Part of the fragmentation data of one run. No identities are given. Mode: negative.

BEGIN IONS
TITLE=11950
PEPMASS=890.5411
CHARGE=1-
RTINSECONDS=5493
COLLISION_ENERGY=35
759.5319 8
830.5248 100
852.5582 3
854.5609 10
872.4263 3
END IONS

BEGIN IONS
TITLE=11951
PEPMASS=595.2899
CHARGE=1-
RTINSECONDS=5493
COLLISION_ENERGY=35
222.9383 43
241.0384 70
259.0850 12
279.3105 45
315.1318 100
316.1089 17
503.4342 30
560.0576 9
577.3735 8
578.4703 11
END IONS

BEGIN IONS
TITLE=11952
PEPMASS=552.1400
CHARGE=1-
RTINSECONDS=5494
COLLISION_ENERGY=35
201.8634 11
203.7660 18
219.9890 27
221.8988 84
455.2327 29
456.3080 100
514.1009 20
515.4706 18
516.3976 43
533.7578 13
END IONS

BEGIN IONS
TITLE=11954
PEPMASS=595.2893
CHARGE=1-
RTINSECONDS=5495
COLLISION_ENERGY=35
222.9491 26
240.9900 35
279.2446 35
315.1942 100
333.1122 20
503.3973 17
531.0950 18
557.4970 7
558.4022 12
577.3826 16
END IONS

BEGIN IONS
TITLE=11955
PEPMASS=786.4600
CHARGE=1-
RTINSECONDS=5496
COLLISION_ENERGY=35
279.2723 8
295.1865 19
454.2513 34
455.4018 43
456.3500 100
492.3740 5
699.3593 8
748.4947 12
749.6432 8
750.6349 16
END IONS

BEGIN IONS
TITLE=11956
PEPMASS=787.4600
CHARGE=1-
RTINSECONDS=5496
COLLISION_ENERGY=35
279.3167 11
295.3591 41
311.2744 31
454.2198 12
455.4908 22
456.2702 100
457.3361 32
508.4569 9
699.5895 7
750.4883 12
END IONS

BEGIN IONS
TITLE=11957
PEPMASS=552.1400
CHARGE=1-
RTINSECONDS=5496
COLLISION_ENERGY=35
203.9138 11
219.8663 30
220.8200 5
221.8421 58
454.2443 10
455.2697 24
456.2917 100
514.2406 20
516.1553 37
535.1649 13
END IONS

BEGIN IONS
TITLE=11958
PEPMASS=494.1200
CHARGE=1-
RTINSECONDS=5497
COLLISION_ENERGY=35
448.3658 2
455.5415 30
456.2903 100
457.3219 41
458.3123 59
475.4529 5
476.3749 3
479.2256 7
END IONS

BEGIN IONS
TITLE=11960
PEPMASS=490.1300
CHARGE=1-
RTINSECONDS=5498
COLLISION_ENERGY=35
452.1700 3
454.2143 100
END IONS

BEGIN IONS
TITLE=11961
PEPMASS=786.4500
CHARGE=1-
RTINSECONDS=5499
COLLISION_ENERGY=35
279.2516 4
295.3670 9
311.3207 6
441.2753 4
454.2737 37
455.2024 44
456.2272 100
748.6352 9
749.6000 12
750.6107 14
END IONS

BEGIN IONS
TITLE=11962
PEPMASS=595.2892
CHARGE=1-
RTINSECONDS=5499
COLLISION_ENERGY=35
223.0394 36
241.0479 55
315.1400 100
333.1650 9
503.2383 10
508.6503 7
531.1797 22
548.9980 10
559.2612 12
577.3379 10
END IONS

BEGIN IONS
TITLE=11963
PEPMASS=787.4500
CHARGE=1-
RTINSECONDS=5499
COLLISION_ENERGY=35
279.3505 6
311.2802 11
454.3848 11
455.5386 18
456.3192 100
457.3297 28
748.3117 5
749.4686 7
750.6495 10
751.6810 8
END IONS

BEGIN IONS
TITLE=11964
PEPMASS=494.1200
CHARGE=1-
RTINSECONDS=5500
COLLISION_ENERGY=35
455.3180 27
456.2274 100
457.2820 45
458.1958 63
475.2701 4
476.3485 3
479.0142 5
END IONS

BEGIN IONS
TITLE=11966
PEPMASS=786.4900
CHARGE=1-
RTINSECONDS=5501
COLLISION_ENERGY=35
279.2650 31
295.2838 50
311.2817 24
327.2464 11
454.1745 21
455.2634 26
456.2119 100
492.4000 9
749.5794 12
750.6785 17
END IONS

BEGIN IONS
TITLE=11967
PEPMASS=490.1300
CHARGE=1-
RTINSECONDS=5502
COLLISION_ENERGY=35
452.1585 3
454.2683 100
END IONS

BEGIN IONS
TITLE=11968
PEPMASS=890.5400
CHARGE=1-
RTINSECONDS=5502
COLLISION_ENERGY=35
759.4833 12
830.4800 100
831.4353 4
843.8371 3
844.4837 2
854.4791 3
END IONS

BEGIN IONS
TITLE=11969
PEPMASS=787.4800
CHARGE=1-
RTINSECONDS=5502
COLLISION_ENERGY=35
279.3290 61
295.3360 71
311.2703 51
327.1851 28
455.4883 15
456.2781 100
457.2290 31
508.3217 23
524.2346 16
699.5826 26
END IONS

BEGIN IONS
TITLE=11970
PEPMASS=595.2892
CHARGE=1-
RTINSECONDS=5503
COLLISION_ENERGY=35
222.9878 30
241.0025 57
241.8811 10
315.1545 100
316.1663 8
333.1616 7
503.4872 10
540.5191 5
559.6000 7
577.5388 12
END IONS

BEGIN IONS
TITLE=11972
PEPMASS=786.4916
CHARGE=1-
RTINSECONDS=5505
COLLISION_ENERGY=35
279.2891 45
295.3107 73
311.2585 41
327.2000 19
454.3452 35
455.2811 19
456.2869 100
524.4331 13
699.5528 19
750.1622 19
END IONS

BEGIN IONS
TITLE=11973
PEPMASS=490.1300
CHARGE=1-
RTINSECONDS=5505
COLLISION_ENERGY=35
446.3532 2
454.1636 100
471.4899 2
END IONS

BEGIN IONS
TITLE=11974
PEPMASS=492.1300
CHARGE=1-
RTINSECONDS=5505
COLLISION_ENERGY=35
448.6842 2
454.2211 49
455.3323 20
456.2661 100
473.3410 4
474.1374 3
END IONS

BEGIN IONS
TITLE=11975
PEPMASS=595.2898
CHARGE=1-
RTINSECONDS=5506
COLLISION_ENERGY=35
223.0125 51
241.0937 63
279.2999 49
315.1540 100
333.2161 9
503.4293 10
552.2212 5
560.3095 4
577.0132 4
579.8094 5
END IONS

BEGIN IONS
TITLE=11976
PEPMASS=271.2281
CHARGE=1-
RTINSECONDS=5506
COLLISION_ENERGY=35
155.2036 4
183.2047 5
185.1438 3
197.1460 41
211.2264 4
212.9888 3
227.1958 16
243.0567 4
253.1897 100
255.2374 4
END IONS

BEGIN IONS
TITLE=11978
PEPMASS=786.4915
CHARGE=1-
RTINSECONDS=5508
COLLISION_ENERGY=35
279.2966 41
311.3893 34
327.4025 8
454.2580 24
455.1896 18
456.2999 100
463.3361 7
508.3061 10
524.4186 13
699.4398 15
END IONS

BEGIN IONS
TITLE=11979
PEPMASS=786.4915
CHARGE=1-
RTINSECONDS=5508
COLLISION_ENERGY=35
277.2402 20
279.2906 76
295.3010 100
296.3527 16
311.3410 40
312.2921 37
455.5145 17
456.3410 77
457.3099 27
524.4318 21
END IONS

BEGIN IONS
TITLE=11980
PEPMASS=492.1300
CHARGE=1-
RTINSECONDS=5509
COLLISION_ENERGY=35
379.8342 2
448.1688 3
449.2009 2
454.2946 55
456.2760 100
457.3699 3
473.4716 6
474.3397 3
475.2534 4
END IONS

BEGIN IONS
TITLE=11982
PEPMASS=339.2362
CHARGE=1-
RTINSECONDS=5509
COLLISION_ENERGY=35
170.1948 2
183.0966 43
183.9999 4
271.3086 9
295.3019 7
303.0386 4
311.2880 6
319.1508 2
321.2481 100
323.3315 36
END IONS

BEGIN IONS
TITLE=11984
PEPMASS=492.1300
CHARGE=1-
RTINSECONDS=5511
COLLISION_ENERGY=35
446.3899 2
454.1672 61
455.7291 60
456.3428 100
457.3608 5
473.5489 2
474.4558 6
475.5686 7
END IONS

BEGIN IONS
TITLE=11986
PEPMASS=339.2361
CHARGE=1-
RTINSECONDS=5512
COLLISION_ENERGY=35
129.0444 2
169.9738 3
183.0324 37
184.0009 3
196.9481 3
211.1245 3
295.3232 6
311.0890 5
321.2424 100
323.1991 18
END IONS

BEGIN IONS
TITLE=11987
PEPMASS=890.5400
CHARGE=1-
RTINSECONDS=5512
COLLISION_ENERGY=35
743.5594 5
759.5268 8
830.5329 100
831.3768 4
852.5645 4
END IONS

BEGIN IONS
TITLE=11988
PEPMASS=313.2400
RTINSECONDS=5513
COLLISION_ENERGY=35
184.9889 5
225.0420 6
239.1513 4
251.2758 43
253.2480 66
267.2557 12
269.2381 28
271.0765 4
277.2121 8
295.2702 100
END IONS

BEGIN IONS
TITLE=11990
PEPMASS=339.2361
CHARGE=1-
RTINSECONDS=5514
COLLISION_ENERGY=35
182.9877 28
184.1156 5
196.9815 4
275.3184 5
276.2933 4
295.1808 5
311.1509 3
321.2889 100
322.0941 4
323.4036 26
END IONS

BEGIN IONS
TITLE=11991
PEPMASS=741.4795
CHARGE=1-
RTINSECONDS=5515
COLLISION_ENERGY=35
291.3619 17
297.2465 18
309.2316 100
383.2098 29
387.2353 13
460.4663 13
603.4145 16
667.6055 25
695.4622 46
723.7042 14
END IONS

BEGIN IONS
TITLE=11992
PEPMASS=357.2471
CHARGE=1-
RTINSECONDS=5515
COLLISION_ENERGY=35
215.2716 3
243.1955 3
257.2703 5
269.2694 3
271.2753 7
285.3151 6
297.2646 3
299.3010 5
323.2762 3
339.2917 100
END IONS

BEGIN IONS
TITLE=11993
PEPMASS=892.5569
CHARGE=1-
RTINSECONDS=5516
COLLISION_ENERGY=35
517.5831 3
624.3596 5
658.9479 3
761.6133 26
832.5484 100
833.6713 3
846.6611 3
END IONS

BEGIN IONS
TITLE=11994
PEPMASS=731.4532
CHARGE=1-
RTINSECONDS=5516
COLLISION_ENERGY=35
311.1913 34
370.2742 91
452.2941 40
667.1716 41
673.3232 35
687.2034 45
688.5534 69
695.1201 100
711.8255 32
713.6253 88
END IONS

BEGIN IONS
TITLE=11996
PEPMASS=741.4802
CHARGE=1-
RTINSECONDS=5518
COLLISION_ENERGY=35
293.3458 11
309.2783 100
383.0911 13
444.1281 11
580.7261 14
603.5605 24
676.6127 19
695.2368 50
704.9337 15
723.2776 55
END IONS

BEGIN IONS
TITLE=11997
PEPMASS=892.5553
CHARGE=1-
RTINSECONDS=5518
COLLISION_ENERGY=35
624.6938 3
761.4992 21
831.8266 22
832.6273 100
854.2977 3
856.5714 2
END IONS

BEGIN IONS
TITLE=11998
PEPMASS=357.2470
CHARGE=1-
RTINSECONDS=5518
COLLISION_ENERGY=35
243.2284 6
257.2864 4
271.1726 8
285.2957 10
297.2974 6
299.3420 10
315.3303 4
323.3353 7
339.3426 100
341.3233 24
END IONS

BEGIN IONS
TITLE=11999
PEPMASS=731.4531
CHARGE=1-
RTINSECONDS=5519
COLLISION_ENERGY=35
329.3998 36
466.3613 34
596.5856 26
651.7902 39
663.1063 26
685.1760 58
695.6113 31
712.0942 36
713.5149 100
714.3660 32
END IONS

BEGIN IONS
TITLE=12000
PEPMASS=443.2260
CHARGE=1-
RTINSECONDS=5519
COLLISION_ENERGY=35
293.0669 18
335.3713 15
353.2575 27
355.2535 17
387.3897 100
388.3992 11
407.3421 21
424.7255 29
425.5053 18
426.2151 8
END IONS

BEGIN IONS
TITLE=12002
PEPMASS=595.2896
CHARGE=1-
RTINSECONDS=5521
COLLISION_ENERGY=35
223.0632 21
241.0427 54
315.1437 100
503.4568 18
531.1935 7
551.9461 7
559.2515 19
565.5645 8
576.2895 8
577.3827 18
END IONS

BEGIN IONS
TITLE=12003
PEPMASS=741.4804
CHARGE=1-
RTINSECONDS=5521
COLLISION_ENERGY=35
309.2591 100
383.3481 79
399.6548 28
405.4576 22
575.4128 29
645.7366 25
655.7990 25
673.2115 20
695.0723 69
695.6769 24
END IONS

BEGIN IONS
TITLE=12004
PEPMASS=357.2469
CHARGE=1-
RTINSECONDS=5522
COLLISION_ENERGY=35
201.2530 5
229.2315 3
255.3130 4
257.3014 5
263.2614 3
285.2438 6
297.1498 4
299.2997 5
313.3339 5
339.2886 100
END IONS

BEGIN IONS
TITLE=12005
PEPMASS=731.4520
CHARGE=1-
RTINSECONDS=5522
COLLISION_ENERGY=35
291.2672 48
384.1829 23
436.9585 48
594.7247 25
666.4686 29
684.6938 31
693.3819 24
695.7015 100
702.9790 21
714.3105 40
END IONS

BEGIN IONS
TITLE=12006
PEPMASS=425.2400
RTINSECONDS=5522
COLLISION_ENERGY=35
297.2497 20
341.0803 26
353.2081 64
363.4337 25
379.3460 26
380.1691 23
381.3359 33
389.0945 21
407.2121 100
408.2544 20
END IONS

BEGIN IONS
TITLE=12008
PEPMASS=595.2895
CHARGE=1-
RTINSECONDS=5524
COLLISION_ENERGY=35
223.0192 33
241.0978 67
279.2741 51
315.0875 100
333.3843 15
503.2481 15
531.1088 20
535.3869 6
559.3277 9
565.3986 10
END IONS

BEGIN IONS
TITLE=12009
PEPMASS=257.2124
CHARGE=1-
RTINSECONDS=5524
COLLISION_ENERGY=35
98.9554 11
153.0328 18
195.2120 22
202.7679 12
213.1487 40
221.2022 12
229.0654 14
239.2094 100
241.0238 45
242.8999 19
END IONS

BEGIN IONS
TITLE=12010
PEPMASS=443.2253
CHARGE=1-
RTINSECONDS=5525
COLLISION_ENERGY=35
353.1818 36
355.2353 19
369.1586 18
383.3058 17
385.2240 17
387.4035 100
389.2469 18
407.1322 28
424.4854 30
425.4538 31
END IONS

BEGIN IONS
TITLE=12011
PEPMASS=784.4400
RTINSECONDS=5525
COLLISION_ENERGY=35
279.1295 6
293.2776 15
311.2327 3
453.5267 7
454.2958 100
697.5214 5
736.9747 2
748.5320 22
766.4360 3
END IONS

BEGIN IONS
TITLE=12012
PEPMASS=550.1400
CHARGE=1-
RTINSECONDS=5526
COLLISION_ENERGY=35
201.2089 6
201.8961 13
219.8809 87
453.7607 27
454.3815 100
505.1270 3
513.6155 13
514.2929 32
531.4089 13
532.3298 13
END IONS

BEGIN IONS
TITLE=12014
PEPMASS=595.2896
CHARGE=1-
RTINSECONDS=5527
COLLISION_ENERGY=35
223.0976 34
241.0680 48
279.2122 61
315.1061 100
333.2939 13
531.1547 41
551.3876 14
559.3554 16
565.0545 16
577.0607 13
END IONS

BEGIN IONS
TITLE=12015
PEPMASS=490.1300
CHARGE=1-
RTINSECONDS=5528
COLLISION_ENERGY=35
452.2303 2
454.1727 100
455.2820 2
END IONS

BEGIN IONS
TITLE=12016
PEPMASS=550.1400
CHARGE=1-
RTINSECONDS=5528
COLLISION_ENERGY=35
201.8599 18
219.7876 70
299.0023 3
453.0403 6
454.1940 100
503.3527 5
505.5074 4
513.2664 6
514.2865 34
532.4522 4
END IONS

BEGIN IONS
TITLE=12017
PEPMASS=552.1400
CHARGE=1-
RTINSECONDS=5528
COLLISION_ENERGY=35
203.9303 17
219.8718 14
221.8519 73
388.9277 5
454.1553 10
455.3447 16
456.2689 100
514.2521 10
516.1746 35
533.3217 12
END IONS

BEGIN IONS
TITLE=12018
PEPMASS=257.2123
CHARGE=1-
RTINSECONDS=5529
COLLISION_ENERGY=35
195.1890 17
200.9446 6
202.8222 7
211.2710 40
213.1774 32
220.8858 75
221.9570 9
229.1468 6
239.1157 100
241.3020 12
END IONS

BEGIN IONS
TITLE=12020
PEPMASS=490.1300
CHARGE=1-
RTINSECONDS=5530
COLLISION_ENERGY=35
454.2030 100
END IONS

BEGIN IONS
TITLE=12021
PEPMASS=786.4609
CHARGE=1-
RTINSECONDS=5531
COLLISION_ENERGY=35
279.3023 16
311.2264 7
327.3470 7
454.2394 43
455.2624 36
456.2772 100
508.3411 7
699.4778 7
749.6379 12
750.5045 15
END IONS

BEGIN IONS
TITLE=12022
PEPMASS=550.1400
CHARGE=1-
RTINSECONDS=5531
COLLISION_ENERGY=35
219.8845 75
454.1946 100
475.3544 4
505.4600 3
513.5977 6
514.3533 43
531.5209 4
532.1805 9
535.1124 3
536.6887 3
END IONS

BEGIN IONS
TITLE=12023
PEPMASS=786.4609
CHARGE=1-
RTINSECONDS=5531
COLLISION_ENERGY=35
279.2055 81
294.7560 22
311.3340 41
327.3750 28
455.4786 36
456.2739 100
457.2054 60
508.2817 25
699.5861 21
700.3995 17
END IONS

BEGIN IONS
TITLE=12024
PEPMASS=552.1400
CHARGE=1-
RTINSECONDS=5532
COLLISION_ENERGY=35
201.8457 11
203.8579 10
219.8756 33
221.0266 14
221.8945 71
454.5426 11
455.3977 30
456.2275 100
514.2328 18
516.3005 31
END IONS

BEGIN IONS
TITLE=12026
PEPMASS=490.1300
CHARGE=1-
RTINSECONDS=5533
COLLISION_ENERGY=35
452.3116 2
454.1552 100
END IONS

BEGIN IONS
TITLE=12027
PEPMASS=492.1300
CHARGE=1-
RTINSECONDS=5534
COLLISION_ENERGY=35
454.2596 43
455.2358 24
456.2353 100
END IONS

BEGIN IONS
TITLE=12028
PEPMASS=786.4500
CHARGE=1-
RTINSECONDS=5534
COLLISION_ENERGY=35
279.2504 7
295.3075 10
311.1887 7
454.2045 44
455.2504 51
456.3137 100
524.3948 4
748.3906 9
749.5904 13
750.4936 12
END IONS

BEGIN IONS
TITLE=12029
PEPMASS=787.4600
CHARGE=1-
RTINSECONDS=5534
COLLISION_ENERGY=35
279.2980 12
295.2917 17
311.2587 6
454.2096 10
455.4188 12
456.2978 100
457.2372 25
749.5016 5
750.5285 13
751.5784 9
END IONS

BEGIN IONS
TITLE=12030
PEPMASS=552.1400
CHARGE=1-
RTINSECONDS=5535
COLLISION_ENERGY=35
203.9166 15
219.8255 31
220.9168 10
221.8985 66
454.3842 12
455.2281 33
456.2653 100
514.2049 10
515.3469 13
516.3209 18
END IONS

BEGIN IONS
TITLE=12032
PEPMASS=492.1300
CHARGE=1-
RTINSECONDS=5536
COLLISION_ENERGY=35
454.2057 41
455.2395 19
456.2293 100
457.2458 2
END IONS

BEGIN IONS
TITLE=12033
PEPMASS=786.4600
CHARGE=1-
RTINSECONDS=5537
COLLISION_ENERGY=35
279.3057 25
311.3218 22
327.2208 13
454.2192 40
455.2186 43
456.2288 100
508.2986 9
699.5119 8
749.5579 7
750.5899 10
END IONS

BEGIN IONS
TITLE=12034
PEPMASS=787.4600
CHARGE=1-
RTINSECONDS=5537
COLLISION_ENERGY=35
295.3570 82
311.2814 43
327.3191 27
454.2572 15
456.2376 100
457.3040 30
508.3199 26
524.4319 16
699.4443 15
750.7071 16
END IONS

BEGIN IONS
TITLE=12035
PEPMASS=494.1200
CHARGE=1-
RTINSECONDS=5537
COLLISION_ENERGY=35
431.4615 4
449.8722 7
455.3747 9
456.2260 100
457.2481 30
458.3384 61
475.5029 15
476.3678 15
477.4726 7
479.2948 6
END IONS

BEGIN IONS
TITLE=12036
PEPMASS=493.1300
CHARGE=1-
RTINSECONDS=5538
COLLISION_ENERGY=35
449.4203 10
451.9141 4
454.1981 31
455.2696 55
456.2355 100
457.2022 93
458.1693 7
463.9217 5
475.2332 33
476.0320 6
END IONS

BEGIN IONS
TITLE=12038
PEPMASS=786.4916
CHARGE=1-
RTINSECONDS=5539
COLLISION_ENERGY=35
279.2703 69
293.3182 20
295.3294 96
311.3072 53
327.1401 26
454.2010 37
455.2852 49
456.3104 100
508.4388 58
749.9136 18
END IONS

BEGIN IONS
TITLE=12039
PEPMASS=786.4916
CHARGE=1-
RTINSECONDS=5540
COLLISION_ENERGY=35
277.3110 17
279.3310 63
295.2877 100
296.2991 16
311.2775 59
327.3436 33
456.2177 67
457.2527 31
508.4252 33
699.5630 17
END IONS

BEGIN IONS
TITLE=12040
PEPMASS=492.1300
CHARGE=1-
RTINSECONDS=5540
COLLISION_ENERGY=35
447.2611 2
454.1173 56
455.2441 32
456.2623 100
457.2924 4
473.4061 3
474.4702 3
475.2763 3
END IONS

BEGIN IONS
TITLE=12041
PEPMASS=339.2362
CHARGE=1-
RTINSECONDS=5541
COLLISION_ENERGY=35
182.9362 31
184.0269 8
271.3151 7
277.1458 5
295.1286 19
303.2070 4
305.3674 3
321.2731 100
322.1540 3
323.3279 28
END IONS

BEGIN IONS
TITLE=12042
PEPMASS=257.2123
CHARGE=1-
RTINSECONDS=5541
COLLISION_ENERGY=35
193.2148 7
195.1957 17
197.1694 13
202.8948 10
211.2647 31
213.0295 53
215.2319 10
220.8885 21
239.1292 100
241.1614 14
END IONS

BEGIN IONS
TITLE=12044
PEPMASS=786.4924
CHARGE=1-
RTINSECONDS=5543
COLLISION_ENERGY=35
277.2722 18
279.2446 70
295.2739 93
311.2806 61
327.3316 42
454.2362 35
455.4119 38
456.2856 100
508.2693 20
524.3312 19
END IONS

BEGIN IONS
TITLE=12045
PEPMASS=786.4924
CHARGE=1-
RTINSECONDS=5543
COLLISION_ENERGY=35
279.2778 100
280.3177 17
295.2885 88
311.3411 47
312.3023 16
456.4014 51
457.2179 25
508.4653 26
524.4131 19
699.6654 19
END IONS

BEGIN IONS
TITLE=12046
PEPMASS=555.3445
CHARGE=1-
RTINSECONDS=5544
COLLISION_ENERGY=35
257.0571 10
275.2528 4
390.3759 10
537.4343 100
END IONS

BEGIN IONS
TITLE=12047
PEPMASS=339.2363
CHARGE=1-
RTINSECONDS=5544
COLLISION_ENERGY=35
129.1162 3
143.1236 3
183.0114 28
184.1455 3
271.2736 13
285.2382 3
295.2544 8
311.2717 4
321.2921 100
323.3447 33
END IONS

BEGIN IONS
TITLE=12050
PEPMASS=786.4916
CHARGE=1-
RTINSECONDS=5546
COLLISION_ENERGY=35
295.3471 92
311.3756 54
327.3762 22
454.2373 17
455.3860 34
456.2962 100
508.3193 23
524.3983 18
699.4895 24
750.4749 19
END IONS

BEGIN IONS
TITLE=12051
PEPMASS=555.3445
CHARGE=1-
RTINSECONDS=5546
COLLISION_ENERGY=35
257.1316 10
275.2137 4
390.2796 10
537.3684 100
END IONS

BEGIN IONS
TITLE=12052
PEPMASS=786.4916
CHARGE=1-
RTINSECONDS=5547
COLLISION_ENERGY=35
277.1474 23
279.3160 78
295.2836 91
311.2195 58
312.3662 20
327.3680 22
456.2438 100
457.2918 53
508.3525 15
524.2957 20
END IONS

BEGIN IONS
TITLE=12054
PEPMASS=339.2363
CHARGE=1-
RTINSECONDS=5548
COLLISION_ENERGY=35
169.9839 3
183.0254 29
197.0347 6
271.1593 12
277.2664 4
295.2317 10
311.2830 4
321.2496 100
321.9611 4
323.3188 29
END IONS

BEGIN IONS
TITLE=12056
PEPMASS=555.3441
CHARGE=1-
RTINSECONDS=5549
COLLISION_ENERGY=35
163.9520 2
257.1948 12
275.1343 5
390.3845 10
537.3751 100
END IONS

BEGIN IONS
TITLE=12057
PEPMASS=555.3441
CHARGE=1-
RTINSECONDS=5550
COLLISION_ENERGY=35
257.1530 13
258.2264 4
275.2244 4
390.3080 12
391.4329 4
537.3257 100
538.3854 40
END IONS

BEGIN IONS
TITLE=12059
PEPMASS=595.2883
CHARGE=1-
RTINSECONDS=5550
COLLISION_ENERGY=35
223.0099 43
241.0564 81
315.2095 100
531.1126 48
549.2543 40
550.1130 33
559.0994 47
565.6834 69
576.3542 34
577.6622 30
END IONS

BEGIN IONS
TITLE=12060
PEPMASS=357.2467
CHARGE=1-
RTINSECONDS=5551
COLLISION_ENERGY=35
243.1953 5
271.3032 5
285.2607 5
297.3348 5
299.2924 5
313.0758 4
323.3309 7
339.2574 100
339.9720 4
341.3843 20
END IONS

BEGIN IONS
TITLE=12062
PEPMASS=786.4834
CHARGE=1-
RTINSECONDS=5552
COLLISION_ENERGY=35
279.3043 17
311.3511 12
327.3272 6
454.2137 35
455.2568 31
456.2185 100
524.2955 5
748.4567 9
749.6601 5
750.5428 15
END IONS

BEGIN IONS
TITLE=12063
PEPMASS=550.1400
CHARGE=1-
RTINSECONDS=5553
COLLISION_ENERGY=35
201.8681 14
219.7946 57
454.2918 100
504.4666 3
505.3812 3
512.4141 3
513.7488 10
514.4300 19
531.2983 3
535.3458 8
END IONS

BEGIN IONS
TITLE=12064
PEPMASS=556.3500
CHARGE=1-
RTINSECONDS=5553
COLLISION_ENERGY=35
164.0578 3
257.1800 12
275.0540 4
390.2929 9
391.2417 4
520.1420 2
537.3875 100
538.4749 38
END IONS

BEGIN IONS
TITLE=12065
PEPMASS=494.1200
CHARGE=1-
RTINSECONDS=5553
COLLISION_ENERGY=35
448.3000 2
455.3719 18
456.2852 100
457.2437 30
458.2747 65
475.5031 4
476.2590 3
477.2468 3
479.4413 3
END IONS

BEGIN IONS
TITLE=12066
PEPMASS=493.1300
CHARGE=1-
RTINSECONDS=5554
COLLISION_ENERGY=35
449.4560 4
454.1782 39
455.2204 44
456.2717 100
457.2801 93
458.2466 5
474.5479 2
475.4272 7
END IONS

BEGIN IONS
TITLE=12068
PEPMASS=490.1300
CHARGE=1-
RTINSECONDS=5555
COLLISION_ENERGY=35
454.2363 100
END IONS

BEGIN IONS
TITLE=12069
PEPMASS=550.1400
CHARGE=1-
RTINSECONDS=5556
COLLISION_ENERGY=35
201.7842 12
219.8901 45
423.3006 4
454.2493 100
475.2335 7
502.4526 4
505.4175 8
513.1662 4
514.1362 19
532.4305 8
END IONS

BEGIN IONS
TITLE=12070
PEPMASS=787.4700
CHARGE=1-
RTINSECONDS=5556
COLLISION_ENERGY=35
279.3444 96
295.3165 55
311.3642 32
327.1914 31
456.2400 100
457.2465 54
508.3979 15
524.3963 20
699.4216 21
751.3821 12
END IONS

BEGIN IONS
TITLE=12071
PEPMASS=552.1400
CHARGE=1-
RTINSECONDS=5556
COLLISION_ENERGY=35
203.8584 7
221.8678 52
456.3068 100
505.5375 12
507.2479 18
514.0402 22
515.4454 16
516.2561 19
533.4656 8
534.3475 11
END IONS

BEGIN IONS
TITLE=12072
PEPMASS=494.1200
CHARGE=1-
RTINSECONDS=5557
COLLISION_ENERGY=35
448.3638 9
449.1625 6
455.3848 9
456.2635 100
457.3199 14
458.3108 64
475.4924 16
476.2435 20
477.3982 13
479.3554 7
END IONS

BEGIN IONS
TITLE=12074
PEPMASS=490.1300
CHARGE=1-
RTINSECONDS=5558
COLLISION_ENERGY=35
454.1952 100
455.2935 3
471.2563 3
END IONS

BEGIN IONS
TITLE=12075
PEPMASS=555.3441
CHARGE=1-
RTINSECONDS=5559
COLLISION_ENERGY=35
257.1678 15
258.1076 7
275.2726 5
276.2301 2
390.3477 12
391.3376 4
494.5560 3
520.1803 3
537.3438 100
538.3558 55
END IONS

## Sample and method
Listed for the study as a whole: food metagenome, blank sample
MS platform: LTQ-FT (Thermo Fisher Scientific)
Sample: food: Tofu; organism: food metagenome
Title: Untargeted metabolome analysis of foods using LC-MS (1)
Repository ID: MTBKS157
